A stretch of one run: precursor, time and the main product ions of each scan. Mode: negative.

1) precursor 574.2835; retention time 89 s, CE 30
278.2188 = 7, 277.2177 = 4, 276.1994 = 2, 61.9891 = 100

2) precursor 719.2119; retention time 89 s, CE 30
607.1875 = 100, 531.1647 = 75, 209.1187 = 4, 111.0201 = 50

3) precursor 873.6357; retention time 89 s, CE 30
873.6424 = 81, 754.5572 = 75, 365.2701 = 26, 335.2121 = 50, 61.9951 = 22, 61.9884 = 100

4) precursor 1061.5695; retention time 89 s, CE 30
1061.5690 = 100, 957.5286 = 25, 397.1302 = 7, 103.0045 = 21, 75.0094 = 1

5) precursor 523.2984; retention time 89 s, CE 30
287.2085 = 10, 287.1893 = 21, 287.1632 = 23, 253.0933 = 43, 243.1793 = 30, 227.2015 = 100, 135.1242 = 11, 119.0340 = 8, 101.0262 = 3, 59.0148 = 7

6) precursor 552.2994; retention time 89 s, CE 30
265.1422 = 2, 256.2331 = 100, 255.2316 = 81, 253.1027 = 18, 253.0897 = 17, 61.9887 = 68, 59.0159 = 3

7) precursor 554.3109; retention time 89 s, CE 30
253.0985 = 11, 61.9886 = 100, 42.0000 = 2

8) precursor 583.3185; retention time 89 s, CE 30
583.3168 = 80, 301.2263 = 25, 301.2102 = 48, 287.1992 = 75, 287.1847 = 19, 276.2033 = 18, 275.1965 = 9, 253.0925 = 93, 243.2152 = 100, 243.2077 = 29, 44.9991 = 12

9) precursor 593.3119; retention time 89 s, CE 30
533.2640 = 10, 357.2104 = 11, 357.1982 = 76, 335.0980 = 5, 275.2211 = 14, 275.1984 = 74, 275.0855 = 19, 253.0952 = 34, 103.0035 = 100, 80.9156 = 26, 78.9211 = 4, 75.0124 = 37, 61.9883 = 7

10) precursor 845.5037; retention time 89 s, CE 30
845.5128 = 2, 813.5945 = 15, 811.5784 = 9, 811.5364 = 2, 809.6472 = 18, 809.6095 = 9, 795.5752 = 4, 783.5998 = 4, 771.5746 = 41, 771.5312 = 7, 770.5618 = 9, 763.4323 = 11, 335.2212 = 74, 334.2067 = 2, 333.2064 = 100, 327.2213 = 3, 317.2175 = 1, 315.1955 = 17, 297.1700 = 1, 271.1985 = 3, 61.9887 = 14

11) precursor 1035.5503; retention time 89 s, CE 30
1035.5620 = 100, 931.5652 = 16, 931.4922 = 8, 917.5334 = 10, 675.3618 = 7, 673.3575 = 7, 655.3238 = 39, 397.1409 = 2, 397.1291 = 5, 379.1297 = 13, 275.2089 = 6, 103.0016 = 41, 75.0069 = 6

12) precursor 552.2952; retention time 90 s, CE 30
256.2350 = 100, 255.2370 = 41, 255.2284 = 24, 254.1026 = 13, 254.0905 = 4, 253.0919 = 23, 249.2001 = 2, 235.0810 = 8, 175.0081 = 11, 61.9894 = 71, 59.0162 = 1, 41.9981 = 2

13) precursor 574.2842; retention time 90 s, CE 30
278.2199 = 7, 277.2104 = 6, 276.1992 = 2, 275.1999 = 5, 253.0917 = 2, 61.9891 = 100

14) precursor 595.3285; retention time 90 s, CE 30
338.0740 = 67, 103.0025 = 74, 75.0088 = 100

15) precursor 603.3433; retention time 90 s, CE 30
111.0165 = 100

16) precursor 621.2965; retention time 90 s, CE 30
577.2352 = 82, 577.1859 = 2, 547.3392 = 9, 513.2518 = 5, 513.2321 = 3, 328.2324 = 2, 218.1068 = 3, 111.0192 = 100, 42.0027 = 1

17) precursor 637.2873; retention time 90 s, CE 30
297.1830 = 100, 275.1880 = 12, 275.0737 = 42, 235.0785 = 33, 199.1361 = 10, 125.0350 = 16

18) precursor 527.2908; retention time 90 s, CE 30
483.2235 = 100, 464.3201 = 70, 291.1934 = 67, 290.1696 = 33, 255.2374 = 42, 255.2215 = 10, 99.0099 = 26, 75.0061 = 28, 61.9928 = 10, 61.9895 = 23

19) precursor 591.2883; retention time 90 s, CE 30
273.1779 = 69, 255.2170 = 67, 253.0950 = 100, 229.1896 = 63, 175.1584 = 11, 103.0046 = 64, 80.9178 = 60, 78.9204 = 22, 75.0044 = 29

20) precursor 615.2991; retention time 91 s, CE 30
275.2001 = 6, 103.0029 = 100, 75.0090 = 24

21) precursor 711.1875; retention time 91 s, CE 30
607.1813 = 100, 577.1806 = 32, 531.1665 = 47, 253.0839 = 14, 129.0149 = 15, 113.0213 = 5

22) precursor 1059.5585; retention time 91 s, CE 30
1059.5457 = 100, 955.5350 = 14, 723.5193 = 2, 699.3685 = 8, 699.3438 = 8, 549.2531 = 5, 547.2684 = 8, 547.2454 = 5, 397.1373 = 1, 103.0015 = 10, 75.0092 = 6

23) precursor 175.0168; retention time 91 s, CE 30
159.0325 = 100, 147.0522 = 2, 133.0450 = 7, 131.0424 = 35, 114.9382 = 3, 96.0327 = 4, 85.0280 = 5, 79.9561 = 17, 61.9981 = 3, 61.9901 = 8, 59.0156 = 2, 57.0339 = 7, 44.9991 = 4

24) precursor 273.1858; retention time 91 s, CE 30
193.0796 = 94, 125.0216 = 45, 111.0192 = 100, 98.9599 = 67, 96.9604 = 13, 87.0099 = 13, 61.9937 = 53, 42.0001 = 57

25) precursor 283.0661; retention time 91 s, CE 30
103.0036 = 26, 96.9562 = 2, 75.0090 = 100, 59.0178 = 2

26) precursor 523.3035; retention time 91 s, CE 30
287.2002 = 16, 287.1649 = 22, 273.1802 = 2, 269.1545 = 24, 253.0910 = 48, 243.2142 = 10, 243.1942 = 5, 243.1716 = 13, 227.2022 = 100, 215.1799 = 4, 161.0425 = 1, 119.0398 = 2, 59.0173 = 5

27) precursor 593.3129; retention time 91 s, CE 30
357.2078 = 100, 275.1995 = 40, 275.1921 = 8, 253.0906 = 24, 103.0032 = 66, 80.9178 = 23, 75.0102 = 23

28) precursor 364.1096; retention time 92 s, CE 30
292.1283 = 100, 61.9887 = 18

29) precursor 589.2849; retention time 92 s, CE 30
275.1981 = 100, 253.0917 = 5, 103.0023 = 66, 78.9198 = 23, 75.0100 = 27

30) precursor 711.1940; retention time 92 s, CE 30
609.2006 = 30, 607.1960 = 18, 607.1752 = 100, 563.2000 = 23, 531.1899 = 11, 531.1724 = 40, 253.0850 = 4, 201.1381 = 10

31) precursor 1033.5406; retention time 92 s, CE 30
1033.5389 = 100, 1015.4935 = 4, 951.5634 = 7, 929.5013 = 18, 808.6263 = 13, 699.3407 = 3, 673.3382 = 27, 577.2716 = 3, 275.1983 = 2, 103.0036 = 11, 75.0047 = 3, 61.9854 = 4

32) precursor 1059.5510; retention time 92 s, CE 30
1059.5557 = 100, 1033.5386 = 10, 957.5422 = 10, 955.5540 = 31, 547.2759 = 7, 547.2224 = 27, 397.1499 = 6, 397.1149 = 8, 103.0040 = 20

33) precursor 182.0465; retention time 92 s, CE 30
95.9199 = 100, 41.0167 = 22, 40.0221 = 43

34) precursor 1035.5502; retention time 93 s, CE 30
1035.5553 = 100, 931.5568 = 9, 931.5258 = 36, 810.6533 = 41, 810.6277 = 12, 673.3553 = 5, 655.3299 = 23, 647.3264 = 13, 301.2137 = 5, 275.2010 = 8, 103.0018 = 32, 75.0074 = 6

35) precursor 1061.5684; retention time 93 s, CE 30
1061.5764 = 100, 957.5849 = 3, 957.5591 = 30, 957.5299 = 2, 699.3707 = 6, 681.3511 = 6, 655.3320 = 17, 549.2826 = 2, 379.1228 = 6, 323.1067 = 2, 275.2064 = 2, 103.0016 = 30, 75.0067 = 5

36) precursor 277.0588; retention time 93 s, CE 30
151.0608 = 26, 123.0415 = 70, 101.9788 = 64, 75.0116 = 18, 61.9888 = 100

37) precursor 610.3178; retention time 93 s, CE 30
592.1934 = 26, 503.2333 = 24, 251.2049 = 25, 98.0234 = 100, 54.0359 = 55

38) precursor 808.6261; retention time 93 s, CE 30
808.6185 = 100, 756.5515 = 1, 748.5386 = 5, 646.5698 = 2, 646.5410 = 2, 628.6191 = 2, 628.5611 = 5, 278.1498 = 1, 179.0545 = 1

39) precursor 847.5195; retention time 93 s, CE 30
813.5865 = 13, 811.6542 = 17, 808.6502 = 3, 773.5881 = 19, 743.5788 = 5, 365.2528 = 5, 337.2346 = 4, 336.2200 = 2, 335.2180 = 100, 334.2178 = 2, 334.2024 = 2, 333.1983 = 4, 61.9887 = 3

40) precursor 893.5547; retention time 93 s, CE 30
819.5666 = 14, 383.2970 = 5, 383.2751 = 15, 365.3204 = 6, 365.2997 = 3, 365.2683 = 100, 335.2250 = 11

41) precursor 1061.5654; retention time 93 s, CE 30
1061.5792 = 100, 957.5737 = 34, 957.5479 = 5, 957.5209 = 30, 931.5452 = 5, 681.3384 = 10, 655.3431 = 10, 655.3237 = 12, 397.1283 = 6, 379.1282 = 6, 301.2178 = 5, 275.1937 = 4, 103.0023 = 29, 75.0096 = 11

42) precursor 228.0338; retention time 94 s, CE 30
150.0019 = 14, 140.0256 = 9, 126.0032 = 100, 121.0317 = 16, 107.9934 = 8, 98.0078 = 35, 90.0366 = 7, 83.9915 = 10, 72.9767 = 59, 66.0001 = 9, 61.9895 = 4, 60.9796 = 12, 60.9747 = 46, 54.0368 = 8, 52.0206 = 12

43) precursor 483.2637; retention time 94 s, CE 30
483.2709 = 47, 419.0658 = 7, 303.2238 = 6, 255.2317 = 100, 253.0902 = 37, 247.1652 = 39, 241.0763 = 22, 197.0345 = 20, 145.0132 = 17

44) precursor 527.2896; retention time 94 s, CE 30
483.2354 = 15, 483.2186 = 45, 291.1951 = 100, 273.2022 = 34, 255.0937 = 11, 173.0079 = 18, 61.9889 = 38

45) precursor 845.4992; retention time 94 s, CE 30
845.4960 = 2, 813.5880 = 4, 809.6468 = 4, 809.6215 = 3, 809.6013 = 8, 801.5945 = 1, 795.5775 = 1, 785.5647 = 1, 771.5792 = 9, 771.5528 = 6, 365.2595 = 2, 335.2235 = 100, 334.2057 = 3, 333.2070 = 46, 317.2136 = 3, 315.2010 = 3, 273.2167 = 2, 273.1768 = 1, 271.2157 = 1, 253.2154 = 4, 61.9898 = 9

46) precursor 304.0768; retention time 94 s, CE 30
165.0538 = 1, 164.0367 = 1, 61.9886 = 100

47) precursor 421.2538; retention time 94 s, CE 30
367.2789 = 9, 365.2996 = 9, 365.2754 = 23, 349.2531 = 41, 347.2569 = 100, 329.2485 = 13

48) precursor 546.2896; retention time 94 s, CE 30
487.1965 = 3, 464.3108 = 6, 254.0957 = 21, 253.0927 = 21, 250.1859 = 100, 249.1824 = 70, 61.9903 = 1, 61.9870 = 5

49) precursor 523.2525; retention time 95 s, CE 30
505.2215 = 3, 330.2513 = 1, 287.1696 = 14, 269.1619 = 4, 269.1471 = 5, 253.1255 = 2, 253.0936 = 19, 243.1756 = 12, 235.0842 = 4, 227.2007 = 100, 161.0474 = 3, 133.0563 = 2, 119.0335 = 1, 59.0150 = 2

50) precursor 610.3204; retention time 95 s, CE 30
536.3616 = 12, 534.1661 = 95, 393.2353 = 31, 275.1986 = 11, 100.0045 = 3, 98.0231 = 100, 61.9851 = 20, 54.0351 = 13

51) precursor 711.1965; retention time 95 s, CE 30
609.1951 = 12, 607.2078 = 6, 607.1799 = 100, 563.1949 = 31, 537.2980 = 8, 533.1782 = 19, 531.1606 = 49, 531.1270 = 15, 503.1591 = 18, 275.2016 = 32, 273.1804 = 12, 253.0863 = 14, 201.1489 = 14, 199.1745 = 2, 173.0124 = 11, 128.9949 = 4

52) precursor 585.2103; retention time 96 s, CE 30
541.2535 = 2, 541.2153 = 9, 525.1943 = 2, 511.1950 = 1, 509.2662 = 1, 509.1932 = 100, 482.2217 = 4, 481.2145 = 4, 481.1975 = 9, 349.2538 = 1, 283.2659 = 2, 275.2047 = 3, 253.0877 = 2, 75.0072 = 2

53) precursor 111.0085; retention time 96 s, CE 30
41.9993 = 100

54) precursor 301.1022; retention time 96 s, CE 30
248.9749 = 6, 241.0900 = 26, 241.0767 = 4, 175.0166 = 7, 151.0508 = 21, 132.9780 = 3, 125.0348 = 4, 121.0280 = 9, 96.9570 = 3, 59.0140 = 100, 44.9996 = 4, 41.9995 = 73

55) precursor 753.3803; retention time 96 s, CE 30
751.1727 = 25, 628.4212 = 28, 466.3355 = 29, 375.2301 = 13, 333.2653 = 25, 331.2594 = 16, 306.2349 = 12, 305.2459 = 12, 305.2264 = 12, 304.2398 = 99, 304.2233 = 22, 303.2292 = 100, 275.1972 = 39, 260.2414 = 16, 241.0789 = 49

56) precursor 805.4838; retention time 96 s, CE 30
805.4742 = 27, 778.5176 = 3, 773.5256 = 6, 755.5804 = 27, 753.5736 = 17, 753.5333 = 14, 745.5651 = 6, 731.6253 = 8, 731.5759 = 100, 731.5181 = 4, 730.5742 = 10, 730.5382 = 6, 723.5277 = 6, 723.5170 = 3, 684.5083 = 5, 295.1380 = 2, 282.2480 = 3, 163.0796 = 3, 61.9885 = 2

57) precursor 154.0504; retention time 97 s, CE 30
85.0109 = 100

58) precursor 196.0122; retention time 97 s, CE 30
153.0058 = 100, 97.0278 = 9, 79.9538 = 39, 71.0125 = 24, 41.9993 = 17

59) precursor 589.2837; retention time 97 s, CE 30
103.0044 = 100, 78.9188 = 3, 75.0090 = 45

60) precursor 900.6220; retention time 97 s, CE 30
900.6319 = 100, 796.6251 = 63, 796.6028 = 65, 737.5356 = 30, 736.5413 = 10, 116.9296 = 14, 103.0020 = 5, 61.9857 = 4

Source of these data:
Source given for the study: Galaxea fascicularis, Clavularia inflata
MS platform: ABI Sciex 6600 TripleTOF
Study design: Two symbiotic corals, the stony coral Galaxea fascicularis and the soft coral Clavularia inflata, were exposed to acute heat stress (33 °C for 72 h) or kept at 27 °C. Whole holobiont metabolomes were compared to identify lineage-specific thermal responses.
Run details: method: HILIC, negative mode; treatment: control (27 °C); time: 72 h; material: whole coral holobiont
Project: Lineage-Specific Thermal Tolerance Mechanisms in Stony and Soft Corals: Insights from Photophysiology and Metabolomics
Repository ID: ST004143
